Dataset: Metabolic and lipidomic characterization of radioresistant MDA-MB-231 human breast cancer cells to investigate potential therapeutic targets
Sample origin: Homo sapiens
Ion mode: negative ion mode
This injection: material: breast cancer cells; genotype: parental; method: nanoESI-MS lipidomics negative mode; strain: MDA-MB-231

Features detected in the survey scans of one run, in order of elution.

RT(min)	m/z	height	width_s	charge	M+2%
1.56	1065.5	3.5e3	2	-	-
1.56	616.9	3.2e3	9	-	-
1.56	813.6	2.8e3	5	-	-
1.56	859.6	2.5e3	2	-	-
1.56	648.1	2.2e3	5	-	-
1.57	580.1	4.0e3	9	-	-
1.57	551.1	3.1e3	8	-	-
1.57	745.5	2.5e3	4	-	-
1.57	721.7	2.4e3	1	-	-
1.57	598.1	3.4e3	8	-	-
1.57	1041.7	3.1e3	6	-	-
1.57	722.6	2.8e3	4	-	-
1.57	749.6	2.7e3	8	-	-
1.57	1068.7	2.6e3	2	-	-
1.57	556.4	2.3e3	3	-	-
1.57	790.3	4.2e3	1	-	-
1.57	595.6	3.8e3	3	-	-
1.57	588.8	3.8e3	6	-	-
1.57	567.4	3.8e3	2	-	-
1.57	883.6	3.6e3	6	-	-
1.57	746.5	2.6e3	7	-	-
1.57	550.2	3.6e3	10	-	-
1.57	576.0	3.5e3	10	-	-
1.57	775.6	3.1e3	3	-	-
1.57	511.6	2.8e3	1	-	-
1.57	716.6	2.5e3	13	-	-
1.57	641.0	2.5e3	13	-	-
1.57	832.8	2.3e3	2	-	-
1.58	805.5	4.4e3	2	-	-
1.58	835.2	3.8e3	2	-	-
1.58	749.6	3.0e3	8	-	-
1.58	1069.4	2.5e3	2	-	-
1.58	1042.6	2.3e3	9	-	-
1.58	539.0	5.3e3	6	-	-
1.58	582.5	5.2e3	10	-	-
1.58	758.0	3.9e3	12	-	-
1.58	762.4	3.6e3	10	-	-
1.58	597.2	3.4e3	4	-	-
1.58	746.6	2.6e3	9	-	-
1.58	639.6	2.6e3	4	-	-
1.58	1061.8	2.3e3	4	1	-
1.58	511.2	4.7e3	20	-	-
1.58	552.2	3.6e3	4	1	-
1.58	719.6	3.4e3	4	1	-
1.58	758.5	3.3e3	1	-	-
1.58	833.4	3.0e3	10	-	-
1.58	792.4	2.7e3	7	1	-
1.58	549.6	2.5e3	5	-	-
1.58	589.5	2.4e3	2	-	-
1.58	1091.7	2.4e3	2	-	-
1.58	612.7	4.3e3	4	-	-
1.58	590.1	4.1e3	6	-	-
1.59	566.4	5.7e3	3	-	-
1.59	611.0	5.3e3	18	-	-
1.59	611.4	4.5e3	2	-	-
1.59	836.7	4.4e3	2	-	-
1.59	613.0	4.4e3	12	-	-
1.59	581.5	2.9e3	2	-	-
1.59	628.2	2.5e3	7	-	-
1.59	538.0	4.5e3	8	-	-
1.59	818.4	4.4e3	8	1	-
1.59	558.4	3.6e3	6	-	-
1.59	861.6	3.5e3	6	-	-
1.59	609.6	3.4e3	3	-	-
1.59	889.6	3.2e3	3	-	-
1.59	831.4	2.9e3	9	-	-
1.59	718.6	5.2e3	4	-	-
1.59	560.2	3.5e3	9	-	-
1.59	607.7	3.4e3	4	-	-
1.59	569.1	2.9e3	7	-	-
1.59	1063.4	2.9e3	10	-	-
1.59	1058.7	2.4e3	6	-	-
1.59	590.1	3.9e3	4	-	-
1.59	567.6	3.1e3	1	-	-
1.59	1041.4	3.0e3	2	-	-
1.59	650.2	2.5e3	3	1	-
1.59	509.1	5.5e3	5	-	-
1.59	582.9	5.3e3	8	-	-
1.59	861.6	4.4e3	6	-	-
1.59	550.1	4.3e3	6	-	-
1.59	615.3	3.6e3	6	-	-
1.59	861.9	2.6e3	2	-	-
1.59	1060.9	2.2e3	8	-	-
1.60	836.5	4.2e3	6	-	-
1.60	567.2	4.2e3	4	-	-
1.60	614.1	4.0e3	7	-	-
1.60	559.5	3.7e3	1	-	-
1.60	600.2	2.9e3	5	-	-
1.60	630.3	2.6e3	15	-	-
1.60	619.4	2.5e3	1	-	-
1.60	820.4	2.3e3	7	-	-
1.60	834.2	3.0e3	2	-	-
1.60	630.3	2.8e3	7	-	-
1.60	624.2	2.6e3	2	-	-
1.60	534.3	2.6e3	1	-	-
1.60	766.6	2.5e3	5	-	-
1.60	618.2	2.5e3	4	-	-
1.60	507.1	2.4e3	10	-	-
1.60	844.5	3.0e3	3	1	-
1.60	625.2	2.9e3	11	-	-
1.60	1063.5	2.4e3	1	-	-
1.60	837.0	2.2e3	2	-	-
1.60	608.8	5.7e3	6	-	-
1.60	607.0	4.0e3	11	-	-
1.60	805.2	2.9e3	5	-	-
1.60	626.2	2.7e3	4	-	-
1.60	1069.0	2.5e3	4	-	-
1.60	842.6	2.5e3	1	-	-
1.60	635.0	2.3e3	4	-	-
1.60	884.5	2.2e3	7	-	-
1.60	808.5	4.6e3	3	-	-
1.60	593.2	4.0e3	2	-	-
1.60	617.1	3.8e3	7	-	-
1.60	538.8	3.8e3	7	-	-
1.60	806.8	3.7e3	3	-	-
1.60	576.0	3.5e3	10	-	-
1.60	774.5	2.5e3	4	-	-
1.60	602.1	2.4e3	5	-	-
1.60	1089.1	2.4e3	4	-	-
1.61	583.1	5.0e3	5	-	-
1.61	1035.6	2.2e3	2	-	-
1.61	807.7	5.4e3	13	1	-
1.61	585.7	5.4e3	2	-	-
1.61	809.9	3.7e3	22	-	-
1.61	567.5	3.2e3	2	-	-
1.61	776.5	2.9e3	6	-	-
1.61	833.9	2.8e3	4	-	-
1.61	579.4	2.6e3	6	-	-
1.61	557.4	2.4e3	2	-	-
1.61	1015.5	2.3e3	3	-	-
1.61	789.3	5.8e3	15	-	-
1.61	785.2	5.1e3	6	-	-
1.61	809.7	4.1e3	8	-	-
1.61	617.3	2.8e3	3	-	-
1.61	641.3	2.6e3	13	-	-
1.61	837.6	2.6e3	3	-	-
1.61	1068.0	2.5e3	2	-	-
1.61	509.9	2.2e3	4	-	-
1.61	835.7	5.5e3	1	-	-
1.61	863.8	4.7e3	1	-	-
1.61	557.8	2.4e3	5	-	-
1.61	883.7	2.4e3	2	-	-
1.62	561.6	4.5e3	3	-	-
1.62	718.5	4.4e3	5	1	-
1.62	632.2	3.4e3	11	-	-
1.62	1041.4	2.5e3	11	-	-
1.62	1039.6	2.3e3	12	-	-
1.62	832.1	2.3e3	2	-	-
1.62	721.6	2.2e3	2	-	-
1.62	558.5	4.5e3	6	-	-
1.62	593.1	3.1e3	7	-	-
1.62	512.2	2.4e3	8	-	-
1.62	600.0	3.7e3	6	-	-
1.62	911.6	2.4e3	6	-	-
1.62	638.0	2.4e3	6	-	-
1.62	589.8	2.8e3	1	-	-
1.62	791.4	2.7e3	5	-	-
1.62	750.6	2.5e3	4	-	-
1.62	649.1	2.2e3	7	-	-
1.62	1086.4	2.2e3	4	1	-
1.62	569.3	2.9e3	7	1	-
1.62	622.1	2.8e3	7	-	-
1.62	631.2	2.7e3	2	-	-
1.62	774.5	2.4e3	3	-	-
1.62	844.5	2.3e3	6	-	-
1.63	836.5	3.9e3	9	1	-
1.63	775.5	3.0e3	6	-	-
1.63	601.8	2.8e3	1	-	-
1.63	819.6	2.6e3	1	-	-
1.63	777.6	2.6e3	11	-	-
1.63	748.6	5.2e3	6	-	-
1.63	566.9	4.0e3	4	-	-
1.63	1067.6	2.7e3	5	-	-
1.63	759.6	5.4e3	1	-	-
1.63	784.6	3.8e3	7	-	-
1.63	887.2	3.1e3	1	-	-
1.63	748.3	3.0e3	1	-	-
1.63	831.8	3.0e3	9	-	-
1.63	839.4	2.4e3	1	-	-
1.63	510.4	2.4e3	2	-	-
1.63	592.2	5.6e3	10	-	-
1.63	610.3	5.4e3	5	-	-
1.63	608.3	5.3e3	15	-	-
1.63	810.2	3.5e3	13	-	-
1.63	510.0	2.6e3	10	-	-
1.63	773.5	2.4e3	9	-	-
1.63	512.1	2.4e3	7	-	-
1.63	559.5	4.6e3	3	-	-
1.63	835.7	4.6e3	1	-	-
1.63	587.9	4.4e3	10	-	-
1.63	758.2	4.1e3	12	-	-
1.63	539.6	3.2e3	4	-	-
1.63	581.7	3.1e3	5	-	-
1.63	812.4	3.0e3	10	-	-
1.63	792.5	2.8e3	8	-	-
1.64	862.5	3.0e3	2	-	-
1.64	533.2	2.6e3	6	-	-
1.64	592.4	4.2e3	4	-	-
1.64	889.5	3.4e3	2	-	-
1.64	534.3	3.1e3	1	-	-
